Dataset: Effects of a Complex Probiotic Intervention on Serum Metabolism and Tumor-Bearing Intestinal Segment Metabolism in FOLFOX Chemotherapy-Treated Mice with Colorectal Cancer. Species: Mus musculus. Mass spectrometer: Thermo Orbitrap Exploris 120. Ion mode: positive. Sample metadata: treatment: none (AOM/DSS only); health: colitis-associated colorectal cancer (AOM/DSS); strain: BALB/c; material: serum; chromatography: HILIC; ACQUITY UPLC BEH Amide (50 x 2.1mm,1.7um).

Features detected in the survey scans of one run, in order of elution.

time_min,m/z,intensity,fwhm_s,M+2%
4.51,792.350,1.0e5,3,-
4.51,172.923,5.6e4,31,-
4.53,110.071,1.5e6,19,-
4.53,783.334,2.0e5,3,-
4.53,156.085,2.0e5,55,-
4.53,278.135,1.1e5,4,-
4.53,187.144,6.9e4,8,-
4.54,233.150,6.3e5,3,-
4.54,156.069,1.6e5,23,-
4.54,251.160,5.6e4,8,-
4.54,323.181,5.4e4,12,-
4.55,850.837,6.0e4,4,-
4.57,820.869,2.5e6,5,-
4.57,770.345,5.0e5,5,-
4.57,831.860,4.6e5,4,-
4.57,359.125,2.3e5,37,-
4.57,291.155,2.3e5,12,-
4.57,842.850,1.1e5,4,-
4.57,178.059,1.1e5,28,-
4.57,781.336,1.0e5,5,-
4.57,386.124,9.4e4,37,-
4.57,839.847,9.0e4,5,-
4.57,273.144,4.9e4,42,-
4.58,375.099,1.4e5,35,-
4.58,205.118,1.0e5,16,-
4.58,430.162,9.2e4,16,-
4.58,266.173,8.8e4,46,-
4.58,402.098,7.3e4,37,-
4.58,219.134,7.1e4,16,-
4.58,288.087,6.9e4,38,-
4.58,969.705,6.3e4,23,-
4.58,446.136,6.0e4,20,-
4.58,415.135,5.9e4,3,-
4.58,972.149,5.8e4,29,-
4.58,280.092,5.0e4,10,-
4.59,599.615,9.9e4,4,-
4.59,247.165,7.5e4,17,-
4.59,1091.415,5.1e4,16,-
4.60,898.920,4.9e5,5,-
4.60,1092.795,2.2e5,38,-
